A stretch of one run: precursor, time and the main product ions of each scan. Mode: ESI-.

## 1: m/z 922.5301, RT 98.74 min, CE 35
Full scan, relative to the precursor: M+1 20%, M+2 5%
414.3275:36 415.3549:25 431.2744:50 432.3433:61 433.4053:42 487.4218:42 488.4113:78 489.5381:69 505.4736:78 506.4323:106 507.3676:111 756.4803:23 757.5373:57 758.6769:22 773.6409:85 774.5844:275 775.5402:999 776.5506:328

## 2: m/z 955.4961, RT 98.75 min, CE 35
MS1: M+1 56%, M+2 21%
625.8281:673 699.5867:312 723.5036:951 786.2569:334 806.1693:999 814.6511:552 854.3035:774 875.7741:215 910.0848:301 920.4083:635 937.3530:269 938.4802:383 940.0540:873

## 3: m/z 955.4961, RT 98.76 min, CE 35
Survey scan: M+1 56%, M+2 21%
299.2817:12 351.1186:13 425.3547:10 469.2701:999 505.4355:45 889.3755:21 899.7304:13 913.4805:16 927.3435:14 939.2973:20

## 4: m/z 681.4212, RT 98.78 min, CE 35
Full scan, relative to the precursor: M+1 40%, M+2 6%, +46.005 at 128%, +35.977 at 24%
211.1405:866 235.0679:57 251.1748:999 253.0650:81 319.3183:22 339.2515:16 401.3716:23 429.3603:443 431.2461:24 445.3533:42 447.3033:462 487.1713:96 607.1443:25 623.6175:64 637.3583:75 649.6335:21 661.0804:22 663.5605:73

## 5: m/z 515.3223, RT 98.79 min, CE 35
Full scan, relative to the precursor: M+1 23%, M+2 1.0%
218.2509:56 262.7335:94 279.9363:217 289.2932:293 335.1484:84 368.3594:89 385.3034:98 420.1243:142 455.0514:171 458.8716:76 470.3542:475 472.4061:999 473.2092:112 480.4453:379 498.4672:239 499.1071:227 501.7656:221 510.1991:161

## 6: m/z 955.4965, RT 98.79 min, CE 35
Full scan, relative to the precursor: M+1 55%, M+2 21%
469.5057:911 626.5775:999 671.1927:122 675.5265:104 686.4872:180 701.0981:309 701.7920:214 742.3455:584 783.4641:498 786.6004:100 811.8956:102 824.8453:412 835.4701:265 850.7267:390 877.3593:282 910.1263:115 937.5306:491 939.0126:567

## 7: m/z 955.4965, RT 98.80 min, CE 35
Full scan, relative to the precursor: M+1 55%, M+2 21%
323.3821:31 379.2112:33 413.3079:35 425.3561:47 469.2637:999 470.4156:13 487.3502:29 505.5616:18 598.8749:19 626.4474:12 801.2282:33 912.5616:11 913.3691:32 914.9801:11 938.1420:12 939.6755:38

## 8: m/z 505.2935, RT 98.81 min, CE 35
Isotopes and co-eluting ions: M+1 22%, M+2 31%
166.8948:45 239.1411:50 244.9800:60 363.9017:36 373.3504:35 377.2766:49 413.2804:152 431.2595:459 433.1237:35 437.3867:57 442.5415:70 444.2441:57 447.2258:75 459.5149:999 461.2696:799 469.4561:55 476.1310:58 487.2643:226

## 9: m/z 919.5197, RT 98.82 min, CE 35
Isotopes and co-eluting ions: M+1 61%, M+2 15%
413.3732:42 431.3608:80 487.3912:112 505.4562:212 755.6310:47 773.5234:999

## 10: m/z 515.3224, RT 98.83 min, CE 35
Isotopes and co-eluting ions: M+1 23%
258.9298:98 263.0819:148 280.1878:259 347.2373:208 356.2740:210 397.4788:319 426.4470:125 428.2369:360 431.1851:92 432.0070:151 451.3445:186 459.1524:129 462.2147:155 470.4016:999 472.4904:501 498.1202:551 498.7302:135 499.8318:98

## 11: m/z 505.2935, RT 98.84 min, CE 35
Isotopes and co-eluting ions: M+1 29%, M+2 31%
205.1643:39 223.1489:45 293.0179:51 341.0920:32 413.3517:179 415.2919:41 431.3816:349 432.7372:49 437.3379:96 445.7380:32 447.0317:51 459.5416:999 461.3517:236 462.9570:54 469.5360:65 486.4432:127 487.1319:46 489.5019:55

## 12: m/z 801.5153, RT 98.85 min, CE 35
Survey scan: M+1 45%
267.3284:19 269.0620:18 285.3488:26 295.3442:21 313.3740:98 345.2224:25 413.3382:521 431.3079:283 487.4327:895 489.4825:12 505.3922:999 709.6326:40 727.5383:83

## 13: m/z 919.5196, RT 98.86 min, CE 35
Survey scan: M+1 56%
413.3784:50 431.2739:67 487.4520:128 505.4912:218 755.5437:59 773.6053:999

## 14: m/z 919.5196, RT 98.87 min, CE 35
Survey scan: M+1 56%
413.3961:79 414.4052:24 431.2893:95 432.3568:26 487.3965:103 488.5507:36 505.4258:245 506.3922:58 755.5759:62 756.6160:26 773.5573:999 774.5927:485

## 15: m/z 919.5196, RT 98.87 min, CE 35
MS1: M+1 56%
413.3684:53 414.3553:47 431.3383:62 432.4420:61 433.4089:12 487.4437:70 488.4164:96 489.3886:13 505.3595:115 506.3854:147 507.3458:30 756.6564:53 773.5863:219 774.5469:999 775.6497:296

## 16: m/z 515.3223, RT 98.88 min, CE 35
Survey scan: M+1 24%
185.9938:193 279.9441:520 432.9743:400 444.4174:350 459.3895:340 463.7555:313 465.5267:276 469.7784:592 470.4700:150 472.4113:258 475.4776:458 477.0059:144 478.3056:308 488.2662:160 489.3956:134 497.3699:145 498.5240:999 501.3939:737

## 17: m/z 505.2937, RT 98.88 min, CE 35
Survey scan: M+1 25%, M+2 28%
264.9855:84 341.3393:123 413.4267:462 414.4274:127 417.4475:205 421.1717:83 431.3628:999 437.4279:85 448.9745:112 454.8158:195 461.3764:467 463.2519:93 469.2828:138 477.3359:148 486.7874:323 487.5772:619 489.3441:136 505.2981:161

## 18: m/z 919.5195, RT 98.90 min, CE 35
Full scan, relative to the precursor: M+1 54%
413.3826:65 431.3873:84 487.3907:114 505.4338:192 755.5440:79 773.5043:999

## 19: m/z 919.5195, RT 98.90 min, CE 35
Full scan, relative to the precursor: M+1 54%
413.3571:71 414.4492:11 431.3166:89 432.3394:21 487.4004:111 488.5188:21 505.3711:193 506.4472:45 755.5684:47 756.5441:27 773.5431:999 774.6098:434

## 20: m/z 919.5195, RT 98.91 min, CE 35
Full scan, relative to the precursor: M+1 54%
413.3529:41 414.4504:33 431.3010:57 432.3811:55 487.4288:51 488.4144:77 489.5517:14 505.4169:112 506.3748:141 507.3522:22 755.7589:15 756.6114:55 757.6086:14 773.6699:260 774.5682:999 775.6348:259

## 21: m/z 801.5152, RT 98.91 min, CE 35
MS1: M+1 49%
269.2113:37 313.3268:76 413.4130:463 431.3741:232 487.3583:965 505.4610:999 507.5012:11 709.4271:30 727.7039:51 769.5294:10

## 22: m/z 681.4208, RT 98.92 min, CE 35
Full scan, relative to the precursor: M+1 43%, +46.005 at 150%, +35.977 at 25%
211.1544:999 235.1917:42 251.2781:998 253.2317:80 311.1851:21 429.3085:290 447.1910:446 463.5685:32 482.7963:22 487.2158:76 488.2556:42 495.5745:29 506.2200:21 526.4089:33 599.2847:48 627.2296:42 637.3294:49 663.4308:64

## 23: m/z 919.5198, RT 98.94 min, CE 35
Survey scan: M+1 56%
413.3558:63 414.4883:20 431.3663:100 432.4841:23 487.3616:116 488.4109:28 505.4075:200 506.3622:53 755.5263:60 756.6639:18 773.5949:999 774.5432:429

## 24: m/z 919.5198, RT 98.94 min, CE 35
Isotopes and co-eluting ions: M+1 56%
413.3622:45 414.2932:38 431.4359:54 432.3127:58 433.3579:10 487.3568:48 488.3936:69 489.4600:18 505.4070:98 506.3812:126 507.4797:28 755.7170:12 756.5749:62 773.5740:223 774.5755:999 775.6528:241

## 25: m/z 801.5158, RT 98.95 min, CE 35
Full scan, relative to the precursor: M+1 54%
269.1833:15 285.2954:20 313.3251:87 345.3688:32 413.3008:461 431.4163:298 469.3951:10 487.3547:963 505.3760:999 523.1985:11 709.4289:27 727.5848:78 745.5764:11 757.6973:14

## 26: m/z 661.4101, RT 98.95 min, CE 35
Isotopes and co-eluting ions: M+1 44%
405.3015:40 433.4965:79 463.0847:66 465.2798:70 513.6641:151 521.3657:66 539.2741:179 556.7361:66 579.3207:55 593.1910:70 597.2511:445 601.3771:58 614.7663:145 615.4278:999 617.4068:41 629.2264:59 645.2119:120 646.6049:56

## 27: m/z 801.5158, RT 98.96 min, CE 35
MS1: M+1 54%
267.1804:19 313.2910:84 314.3838:20 345.3699:32 413.3459:459 414.3743:157 431.3530:276 432.4779:77 487.3871:809 488.3873:306 505.3748:999 506.4074:362 709.5775:12 727.5715:86 728.5616:23 756.1216:13 756.7635:11

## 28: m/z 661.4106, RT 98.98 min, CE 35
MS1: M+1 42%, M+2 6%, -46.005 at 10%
331.2615:45 499.5850:74 517.4438:81 521.2966:41 539.2495:345 553.3602:63 557.2343:143 574.7746:58 579.0615:91 579.7196:63 593.3264:56 597.2044:248 597.9928:97 615.2897:999 617.0147:49 617.8952:61 643.5056:85 644.2814:42

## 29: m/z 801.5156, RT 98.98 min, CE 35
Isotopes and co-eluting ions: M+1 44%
285.0993:15 314.3492:48 345.2796:20 413.3808:454 414.3040:145 431.3807:273 432.4500:103 469.6827:12 487.3747:959 488.4171:386 505.3713:999 506.4576:454 605.2819:12 709.6020:25 727.6450:76 728.4973:58 756.5214:65 757.6260:11

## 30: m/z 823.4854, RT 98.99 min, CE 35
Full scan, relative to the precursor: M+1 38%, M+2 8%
276.9842:150 399.2985:250 505.3469:511 555.4117:665 579.4892:271 635.5943:267 677.0556:239 720.4033:174 763.7224:885 775.2982:216 776.8162:998 777.4905:999 785.0165:204 786.7025:775 788.7452:244 804.6165:234 805.5777:668 806.3305:412

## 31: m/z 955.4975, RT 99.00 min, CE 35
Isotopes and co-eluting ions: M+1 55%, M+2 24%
323.2929:10 339.3177:10 413.3808:56 469.2567:999 529.3982:24 687.5684:23 689.2435:16 701.5532:35 720.8104:11 759.5415:11 767.1903:19 783.3564:21 790.0282:10 801.6111:22 921.4521:17 929.9161:20 938.6823:11 939.7208:11

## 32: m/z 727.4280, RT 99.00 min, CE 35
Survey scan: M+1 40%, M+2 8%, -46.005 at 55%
211.0646:43 227.0542:41 429.3226:166 448.2763:50 449.3862:36 488.2906:48 580.6870:35 592.4624:58 593.6311:54 665.9236:59 670.0705:47 681.2289:963 682.2916:999 683.1004:58 697.8032:114 709.2925:180 710.4229:245 711.0657:61

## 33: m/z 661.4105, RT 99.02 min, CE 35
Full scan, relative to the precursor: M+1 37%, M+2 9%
402.2217:17 411.2255:21 415.3960:18 523.4594:17 539.5392:125 552.5084:28 557.1284:79 571.4326:24 579.5513:74 597.3558:283 611.4406:18 615.3455:999 617.5060:74 619.1003:45 624.9133:40 643.1187:123 644.2339:57 645.3336:26

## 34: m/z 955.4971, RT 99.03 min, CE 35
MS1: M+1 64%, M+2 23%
482.0322:286 543.2212:430 546.5954:440 625.8106:385 646.3332:432 685.8215:411 697.9368:593 774.3900:999 779.5320:912 821.6426:522 892.5693:314 896.9359:370 909.5114:359 911.3755:960 913.3911:885 919.8082:430 938.7641:988 940.9263:584

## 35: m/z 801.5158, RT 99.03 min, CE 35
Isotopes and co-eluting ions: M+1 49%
313.3435:68 314.3535:22 345.1823:12 413.3524:450 414.4283:131 431.3505:258 432.4131:55 487.3737:842 488.4352:264 505.3743:999 506.3420:326 537.6248:11 709.5765:15 710.6300:13 727.5101:66 728.5399:39 756.4492:76

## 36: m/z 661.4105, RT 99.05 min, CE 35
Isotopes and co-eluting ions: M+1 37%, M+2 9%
266.1832:49 459.0879:63 522.4670:58 535.1907:50 540.3961:211 548.3738:85 558.8763:53 562.4488:82 574.2573:84 580.7180:59 597.0333:45 598.3174:105 599.1807:70 600.1615:85 616.4160:999 626.3372:156 643.0053:94 643.9053:97

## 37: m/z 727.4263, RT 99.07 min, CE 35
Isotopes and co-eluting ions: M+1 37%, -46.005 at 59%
211.2146:113 277.3260:31 285.3231:26 406.4699:36 434.4376:28 447.2874:61 471.3530:24 557.4135:24 579.7910:64 580.8381:79 581.7761:22 653.3272:23 681.2591:999 683.8272:41 691.2608:44 697.4935:232 709.5588:185 711.2680:30

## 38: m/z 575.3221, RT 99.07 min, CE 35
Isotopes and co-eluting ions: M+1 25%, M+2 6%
263.0575:56 277.1073:147 325.2242:49 381.2292:49 431.2061:50 437.4698:37 463.2718:89 473.4673:55 479.3401:64 497.5648:56 500.8593:98 504.5499:37 513.4832:40 519.5600:757 521.4737:453 531.1896:999 557.1898:375 558.6788:117

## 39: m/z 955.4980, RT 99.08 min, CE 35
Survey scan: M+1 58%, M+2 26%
285.3320:212 553.5797:429 613.5067:439 704.4862:280 732.9129:213 735.6963:537 783.0315:218 809.6978:652 839.1693:435 862.7745:952 866.7054:273 871.3978:379 909.7241:925 911.2054:893 911.8384:263 937.1514:999 937.7776:319 940.5783:292

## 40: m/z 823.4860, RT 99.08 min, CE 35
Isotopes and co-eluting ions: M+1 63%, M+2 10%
269.0792:176 307.3750:152 437.9929:198 469.1746:166 510.4473:124 554.5178:118 637.4173:129 723.4725:170 735.6523:130 760.7343:195 772.3608:162 776.6984:377 777.5715:410 779.2397:585 786.6616:668 787.8129:517 804.2782:161 805.6012:999

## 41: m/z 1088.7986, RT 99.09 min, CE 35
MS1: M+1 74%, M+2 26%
559.2675:51 713.8421:146 741.7814:85 745.7917:32 758.7365:51 759.5287:269 777.1718:34 820.1824:13 837.2892:86 939.4080:42 985.1367:28 1011.3047:34 1043.6210:999 1067.3472:29 1071.8838:16 1072.7571:95

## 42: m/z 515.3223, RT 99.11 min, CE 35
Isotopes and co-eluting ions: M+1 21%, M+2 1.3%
178.9790:96 205.0821:194 267.7151:86 334.2595:37 357.3745:78 377.3683:41 417.3182:131 431.3659:105 432.1841:47 435.4548:180 454.9182:56 469.3627:576 470.3544:146 471.2919:93 479.2222:50 497.3712:999 509.4561:253 511.2386:55

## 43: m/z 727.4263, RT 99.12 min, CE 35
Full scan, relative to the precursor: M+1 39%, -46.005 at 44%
251.1043:48 277.2210:108 389.8429:34 404.2344:30 447.2109:90 539.4735:41 580.7932:138 617.2100:27 641.1947:37 642.8692:26 651.5823:65 653.6226:38 660.0009:28 662.9935:51 681.3663:999 682.5068:32 697.5909:214 709.5867:421

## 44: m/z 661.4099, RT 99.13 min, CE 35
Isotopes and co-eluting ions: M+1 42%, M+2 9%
283.9849:25 319.8596:57 381.2968:27 407.0682:35 409.1273:55 434.1818:46 510.7105:27 539.7452:38 540.4595:140 574.6450:38 580.5216:75 598.1657:199 616.2634:999 618.6968:44 626.6724:47 643.9009:82 644.5261:212 645.5869:41

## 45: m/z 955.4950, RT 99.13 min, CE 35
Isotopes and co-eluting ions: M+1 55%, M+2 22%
418.4474:192 459.3185:221 487.1642:297 623.4258:596 625.6342:198 645.0971:743 646.7175:303 655.7218:362 699.6920:189 700.8856:282 811.3234:262 854.6725:303 867.6949:220 868.6854:192 917.8682:374 920.1578:291 938.5920:411 939.3597:999

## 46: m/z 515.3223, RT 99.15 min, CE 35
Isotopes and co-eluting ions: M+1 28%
279.1196:493 284.8107:216 347.2469:80 350.3559:258 382.7863:343 441.3003:87 445.5078:328 449.4416:133 453.4958:209 469.4426:501 471.0305:999 479.0135:649 481.3880:167 487.2349:183 497.0084:559 497.6940:300 498.5085:141 509.5084:261

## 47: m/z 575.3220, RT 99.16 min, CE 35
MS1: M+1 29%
277.2600:123 333.2591:43 437.7330:76 443.3126:97 445.9136:71 475.3320:80 476.2194:54 478.3831:141 487.3403:54 501.7397:54 519.4645:999 521.4507:662 523.2414:60 529.5359:75 531.2012:235 547.1230:54 557.2845:554 561.2935:82

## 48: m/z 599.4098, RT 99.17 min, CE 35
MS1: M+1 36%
247.0931:30 273.3043:27 285.2843:83 299.2965:30 311.2957:25 377.3746:32 419.3774:36 423.6637:34 519.4597:53 521.6066:28 523.3320:67 539.5187:26 541.5013:78 545.2650:65 553.3251:39 554.5691:33 563.3404:423 581.4576:999

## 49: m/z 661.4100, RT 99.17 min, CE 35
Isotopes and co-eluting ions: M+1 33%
201.1016:47 416.3992:71 496.5660:41 522.5727:92 536.7591:45 538.8247:139 540.3383:310 550.5342:44 556.3686:54 558.3672:50 578.0147:60 579.6964:37 598.2886:447 616.2587:999 616.9381:50 618.2249:215 643.9163:158 644.7191:69

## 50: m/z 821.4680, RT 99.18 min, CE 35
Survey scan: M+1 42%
249.3021:118 289.2924:612 307.0117:82 309.3232:57 445.3199:44 479.5493:96 493.5147:49 513.0788:49 525.2219:230 543.3694:81 572.4157:37 655.2432:69 730.6761:146 757.4355:240 775.3041:999 802.5583:58 803.8602:43 804.7626:70

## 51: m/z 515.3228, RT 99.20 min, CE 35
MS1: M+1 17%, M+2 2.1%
231.0153:136 252.9982:127 272.3200:364 300.7154:154 403.3583:188 431.1252:153 450.3696:129 453.9549:137 461.4564:598 469.2384:999 471.5504:599 477.4012:166 478.4606:785 479.6807:324 487.2872:152 496.6012:498 497.4073:955 500.5408:175

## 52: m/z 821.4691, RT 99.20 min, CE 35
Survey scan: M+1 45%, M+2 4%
249.2740:180 289.2532:365 307.2772:168 484.9333:75 507.2846:128 511.1834:34 525.2179:189 567.1019:22 594.6227:31 734.2333:24 757.3229:397 775.3749:999 777.1148:87 785.8348:37 786.7947:25 802.3009:63 803.2277:150 804.0755:24

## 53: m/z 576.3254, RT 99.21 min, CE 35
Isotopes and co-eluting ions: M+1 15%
244.0182:36 245.0859:55 278.2562:37 282.2051:45 308.9258:51 324.2866:73 409.1590:36 476.5197:79 480.0007:82 492.0417:87 497.4456:35 520.3754:999 522.4957:162 530.5512:99 532.1509:208 548.6791:44 557.6047:95 558.4406:102

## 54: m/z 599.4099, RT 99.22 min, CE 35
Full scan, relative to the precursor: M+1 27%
245.1307:55 261.2100:35 297.1949:56 315.3223:38 362.0220:40 363.3463:37 387.4655:31 403.2694:33 415.3879:60 419.4664:96 507.4108:38 523.4227:44 541.4288:104 563.3887:439 580.8255:123 581.4616:999 583.3481:61 584.4292:34

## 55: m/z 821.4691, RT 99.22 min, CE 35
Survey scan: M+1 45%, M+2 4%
249.2137:268 289.1908:503 290.2648:190 307.2560:265 446.4150:76 486.4031:59 507.4058:251 525.1237:231 526.1176:149 581.0591:72 757.1312:138 758.4598:396 775.3481:694 776.5906:999 778.5584:64 786.4759:270 803.5359:228 804.5801:595

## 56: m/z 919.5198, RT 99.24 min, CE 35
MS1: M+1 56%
413.3352:66 431.3964:85 487.4324:103 505.4650:176 755.6482:69 773.5428:999

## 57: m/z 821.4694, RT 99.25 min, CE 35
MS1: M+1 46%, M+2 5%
249.2542:334 289.2961:785 485.3877:138 507.4124:80 525.2486:229 541.4559:87 585.2336:31 605.2563:37 647.3358:41 664.5482:45 728.6797:41 757.3995:399 774.7308:202 775.4885:999 776.9324:41 802.6575:179 803.4401:36 804.0481:58

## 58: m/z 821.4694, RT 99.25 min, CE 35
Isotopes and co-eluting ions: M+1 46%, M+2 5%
245.2665:109 249.2906:144 252.9922:134 289.3206:910 290.3478:115 307.1875:255 308.2828:181 507.3265:338 525.2921:346 526.3420:176 757.2480:590 758.1678:263 758.7755:129 775.2775:999 776.3968:845 778.7842:116 786.6669:188 804.2761:314

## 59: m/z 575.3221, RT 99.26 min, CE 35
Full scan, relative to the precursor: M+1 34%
379.3273:184 389.3519:239 396.0288:422 441.5283:155 465.6682:165 478.7205:173 480.5297:346 502.3257:129 508.1354:200 519.8148:414 520.6158:999 521.4138:362 530.3182:228 532.3641:732 540.4998:250 548.7017:205 557.6731:205 558.5747:300

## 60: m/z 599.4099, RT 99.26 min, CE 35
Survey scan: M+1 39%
261.0703:42 285.3449:32 411.3268:31 415.2971:35 417.3340:29 419.7346:34 439.2535:32 515.2841:33 523.4265:100 527.4545:42 539.5616:47 541.3912:79 545.1375:44 553.2625:63 557.8112:48 562.8473:54 563.5313:383 581.3946:999

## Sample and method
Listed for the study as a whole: Petroselinum crispum, blank sample
Acquired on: LTQ-FT (Thermo Fisher Scientific)
This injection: treatment: cultivation shelf grown, 34S labeled; cultivar: Paramount; tissue: shoot
Dataset: LC-MS analysis of parsley
